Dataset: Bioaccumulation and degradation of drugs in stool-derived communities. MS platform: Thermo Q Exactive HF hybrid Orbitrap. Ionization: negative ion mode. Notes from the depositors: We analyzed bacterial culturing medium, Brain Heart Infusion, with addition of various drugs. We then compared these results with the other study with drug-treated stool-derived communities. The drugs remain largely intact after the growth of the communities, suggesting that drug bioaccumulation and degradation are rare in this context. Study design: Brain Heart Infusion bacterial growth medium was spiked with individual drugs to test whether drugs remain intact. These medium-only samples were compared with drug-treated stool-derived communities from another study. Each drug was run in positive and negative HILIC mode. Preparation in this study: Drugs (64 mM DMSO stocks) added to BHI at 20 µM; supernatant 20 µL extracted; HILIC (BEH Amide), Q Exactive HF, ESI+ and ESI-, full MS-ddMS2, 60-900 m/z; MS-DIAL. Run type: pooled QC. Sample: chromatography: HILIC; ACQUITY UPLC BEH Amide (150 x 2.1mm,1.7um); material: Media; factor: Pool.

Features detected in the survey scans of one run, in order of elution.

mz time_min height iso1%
373.034 1.94 3.7e5 18
325.081 1.94 2.7e5 -
521.226 1.94 2.3e5 -
552.199 1.94 1.8e5 -
352.152 1.94 1.8e5 -
180.033 1.94 1.7e5 -
498.290 1.94 1.7e5 -
343.102 1.94 1.7e5 -
204.070 1.94 1.6e5 -
632.295 1.94 1.5e5 -
368.032 1.94 1.5e5 -
171.066 1.94 1.5e5 -
472.194 1.95 6.6e5 21
471.262 1.95 2.8e5 -
363.168 1.95 2.7e5 -
572.273 1.95 2.1e5 -
202.091 1.95 1.4e5 -
323.106 1.95 1.3e5 -
629.238 1.95 5.5e5 23
293.115 1.95 5.4e5 -
211.028 1.95 3.4e5 -
390.240 1.95 2.8e5 -
494.179 1.95 2.1e5 -
311.065 1.95 2.0e5 -
428.108 1.95 1.5e5 -
430.183 1.95 1.5e5 -
209.012 1.95 1.4e5 -
350.091 1.95 1.4e5 -
200.092 1.96 5.6e5 -
154.980 1.96 4.1e5 -
429.200 1.96 3.3e5 -
245.086 1.96 2.5e5 -
295.091 1.96 2.5e5 -
252.948 1.96 2.1e5 -
459.156 1.96 1.5e5 -
426.236 1.96 1.4e5 -
174.040 1.97 4.3e5 -
323.092 1.97 2.6e5 -
173.071 1.97 2.4e5 -
315.081 1.97 2.2e5 -
602.321 1.97 2.0e5 45
181.098 1.97 1.7e5 -
473.278 1.97 1.6e5 -
237.161 1.97 1.5e5 -
201.088 1.98 1.2e6 -
202.072 1.98 5.3e5 -
570.351 1.98 4.1e5 32
311.140 1.98 4.0e5 -
290.071 1.98 3.5e5 -
386.158 1.98 3.4e5 -
112.962 1.98 2.5e5 -
131.034 1.98 2.5e5 -
381.152 1.98 1.6e5 -
255.072 1.98 1.1e6 9
313.114 1.98 7.5e5 -
185.056 1.98 2.2e5 -
182.068 1.98 2.1e5 -
275.059 1.98 1.9e5 -
123.056 1.98 1.6e5 -
163.061 1.98 1.4e5 -
329.183 1.98 1.3e5 -
181.017 1.98 1.3e5 -
269.088 1.98 1.3e5 -
225.061 1.99 1.0e6 10
477.247 1.99 5.4e5 23
283.120 1.99 3.4e5 -
143.034 1.99 2.7e5 -
393.098 1.99 1.6e5 -
186.077 1.99 1.6e5 -
187.018 1.99 1.3e5 -
158.045 2.00 1.1e6 -
338.110 2.00 7.7e5 13
456.233 2.00 4.3e5 21
285.113 2.00 4.2e5 -
213.034 2.00 3.7e5 -
363.129 2.00 3.2e5 -
325.152 2.00 3.0e5 -
522.304 2.00 2.7e5 -
378.217 2.00 2.6e5 -
439.293 2.00 2.5e5 30
296.100 2.00 2.3e5 -
349.061 2.00 2.1e5 -
312.132 2.00 2.0e5 -
198.077 2.00 1.9e5 -
98.035 2.00 1.8e5 -
271.146 2.00 1.7e5 -
62.283 2.00 1.7e5 -
271.130 2.00 1.7e5 -
62.285 2.00 1.6e5 -
169.098 2.00 1.5e5 -
722.374 2.00 1.4e5 -
287.110 2.00 1.3e5 -
94.980 2.00 1.4e6 -
184.072 2.00 8.7e5 -
368.194 2.00 4.1e5 -
414.200 2.00 3.9e5 -
219.077 2.00 3.4e5 -
493.315 2.00 3.0e5 31
250.133 2.00 2.5e5 -
275.071 2.00 2.3e5 -
404.171 2.00 2.1e5 -
189.040 2.00 1.9e5 -
431.193 2.00 1.7e5 -
405.236 2.00 1.7e5 -
149.045 2.00 1.7e5 -
590.252 2.00 1.6e5 -
366.109 2.00 1.4e5 -
68.995 2.01 1.1e6 -
241.083 2.01 9.0e5 11
367.105 2.01 5.4e5 17
242.052 2.01 5.3e5 -
298.130 2.01 4.1e5 13
71.013 2.01 3.5e5 -
275.045 2.01 2.8e5 -
411.108 2.01 2.7e5 -
530.239 2.01 2.5e5 22
388.209 2.01 2.3e5 -
114.055 2.01 2.1e5 -
248.023 2.01 2.0e5 -
157.014 2.01 2.0e5 -
399.225 2.01 1.7e5 -
557.258 2.01 1.5e5 -
468.247 2.01 1.4e5 -
61.987 2.02 6.4e5 -
625.303 2.02 4.6e5 37
198.088 2.02 2.5e5 -
306.157 2.02 8.5e5 20
471.283 2.02 3.4e5 21
299.034 2.02 3.0e5 -
397.209 2.02 2.9e5 20
352.163 2.02 2.0e5 -
357.165 2.03 1.3e6 19
214.083 2.03 1.3e6 -
279.148 2.03 4.8e5 -
60.793 2.03 3.8e5 -
372.157 2.03 3.6e5 25
60.792 2.03 3.6e5 -
244.169 2.03 2.5e5 -
195.113 2.03 2.4e5 -
306.167 2.03 2.3e5 -
311.159 2.03 2.2e5 -
377.229 2.03 1.9e5 -
150.055 2.03 1.7e5 -
281.145 2.03 1.6e5 -
78.780 2.03 1.5e5 -
406.235 2.03 1.4e5 -
78.781 2.03 1.4e5 -
340.224 2.04 1.3e6 -
343.096 2.04 4.8e5 -
582.315 2.04 3.4e5 28
458.263 2.04 2.9e5 -
690.385 2.04 2.1e5 -
199.181 2.04 1.6e5 -
289.104 2.04 1.4e5 -
887.469 2.05 8.2e5 48
316.167 2.05 7.8e5 -
346.141 2.05 4.6e5 18
354.141 2.05 2.6e5 -
450.236 2.05 1.8e5 -
538.361 2.05 1.7e5 -
376.225 2.05 7.0e5 -
247.039 2.05 4.0e5 -
399.262 2.05 2.6e5 23
212.092 2.05 2.2e5 -
315.227 2.05 1.5e5 -
314.172 2.05 1.4e5 -
283.120 2.06 1.4e6 17
230.103 2.06 1.3e6 10
235.120 2.06 4.8e5 -
329.126 2.06 3.6e5 -
496.314 2.06 1.6e5 -
333.029 2.06 1.5e5 -
192.077 2.07 6.8e5 10
266.115 2.07 5.0e5 -
80.964 2.07 2.2e5 -
390.168 2.07 2.0e5 -
226.862 2.07 1.4e6 -
144.909 2.07 8.8e5 -
216.930 2.07 3.8e5 -
523.124 2.07 3.2e5 -
246.848 2.07 2.8e5 -
225.865 2.07 2.4e5 -
344.097 2.07 2.3e5 -
187.941 2.07 1.9e5 -
143.901 2.07 1.6e5 -
79.956 2.07 1.5e5 -
324.791 2.07 1.5e5 -
231.932 2.08 9.3e5 -
267.092 2.08 8.8e5 11
634.326 2.08 8.3e5 34
306.157 2.08 4.1e5 -
240.099 2.08 3.9e5 -
575.204 2.08 2.8e5 36
352.163 2.08 2.7e5 -
439.139 2.08 1.8e5 -
313.098 2.08 1.7e5 -
434.158 2.08 1.4e5 -
467.080 2.09 9.3e5 18
165.076 2.09 6.5e5 -
322.072 2.09 6.1e5 16
